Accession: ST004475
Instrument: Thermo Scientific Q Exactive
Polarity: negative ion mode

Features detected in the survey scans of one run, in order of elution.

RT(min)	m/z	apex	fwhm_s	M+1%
15.83	154.940	8.1e4	20	-
15.84	260.910	3.6e4	106	-
15.86	97.000	1.0e5	7	-
15.86	141.071	1.0e5	8	-
15.86	173.957	8.8e4	14	19
15.87	191.105	4.0e4	12	-
15.89	114.020	5.3e4	4	-
15.90	130.061	2.7e5	4	-
15.90	124.052	1.1e5	4	-
15.90	269.212	8.7e4	4	-
15.90	99.047	8.3e4	2	-
15.90	105.017	8.2e4	4	-
15.90	164.072	8.1e4	4	-
15.90	92.034	7.7e4	4	-
15.90	297.243	6.4e4	4	-
15.90	144.067	4.5e4	4	-
15.90	104.021	3.6e4	7	-
15.90	215.051	3.3e4	7	-
15.90	197.093	3.1e4	56	-
15.91	77.015	4.7e4	5	-
15.93	111.020	3.3e5	4	-
15.93	179.038	3.3e5	68	-
15.93	118.051	7.8e4	4	-
15.93	114.020	5.6e4	2	-
15.93	196.073	4.4e4	5	-
15.97	78.981	3.3e4	29	-
15.98	293.997	1.3e5	81	-
15.99	165.078	1.7e5	2	-
15.99	135.045	1.5e5	25	-
15.99	352.213	1.1e5	4	-
15.99	111.057	9.2e4	3	-
15.99	137.072	7.3e4	4	-
15.99	157.108	7.2e4	4	-
15.99	372.971	6.5e4	100	-
15.99	138.067	5.0e4	2	-
15.99	198.983	4.4e4	63	-
15.99	221.155	3.8e4	2	-
15.99	163.076	3.4e4	4	-
16.00	346.260	9.0e4	4	-
16.00	135.051	8.1e4	3	-
16.00	190.936	3.4e4	32	-
16.01	92.034	6.3e4	3	-
16.02	155.064	7.6e4	4	-
16.02	298.003	3.5e4	29	-
16.04	176.944	5.4e4	95	-
16.05	155.063	8.5e4	26	-
16.05	95.010	7.4e4	29	-
16.06	165.078	9.8e4	4	-
16.06	111.057	7.9e4	2	-
16.06	138.067	4.5e4	3	-
16.06	147.067	3.4e4	4	-
16.09	199.947	3.6e4	80	-
16.13	135.045	9.5e4	4	-
16.14	79.957	3.2e4	132	-
16.15	236.988	4.2e4	94	-
16.16	194.993	4.4e4	29	-
16.17	124.052	1.6e5	7	-
16.17	135.051	1.2e5	9	-
16.17	269.212	1.0e5	2	-
16.17	271.228	7.4e4	2	-
16.22	114.020	4.6e4	19	-
16.23	111.020	3.3e5	3	-
16.23	120.035	3.3e5	2	-
16.23	92.034	8.6e4	2	-
16.23	77.015	5.6e4	2	-
16.23	118.051	5.2e4	3	-
16.25	288.950	5.3e4	133	-
16.28	114.020	3.9e4	4	-
16.32	94.951	7.3e4	11	-
16.32	194.819	3.7e4	23	-
16.32	152.986	3.4e4	128	-
16.35	179.038	3.2e5	20	-
16.40	269.212	8.1e4	2	-
16.40	92.034	6.3e4	2	-
16.40	279.233	4.4e4	6	-
16.41	191.104	3.5e4	57	-
16.45	140.964	1.0e5	7	-
16.51	179.038	3.1e5	12	-
16.52	390.294	6.7e4	32	-
16.65	94.030	1.7e5	2	-
16.65	135.045	1.3e5	31	-
16.65	95.011	7.2e4	12	-
16.65	111.057	5.3e4	6	-
16.65	137.072	5.2e4	3	-
16.65	112.051	3.2e4	2	-
16.67	140.963	1.0e5	15	-
16.67	194.818	4.7e4	26	-
16.68	346.260	6.8e4	4	-
16.68	138.067	3.8e4	5	-
16.68	165.067	3.6e4	9	-
16.69	389.291	3.6e5	29	-
16.69	179.038	3.2e5	5	-
16.69	98.025	2.1e5	5	-
16.69	124.052	1.5e5	6	-
16.69	116.035	1.3e5	5	-
16.69	92.034	1.3e5	4	-
16.69	125.036	6.1e4	8	-
16.69	77.015	5.7e4	4	-
16.69	118.051	5.6e4	5	-
16.69	271.228	5.3e4	5	-
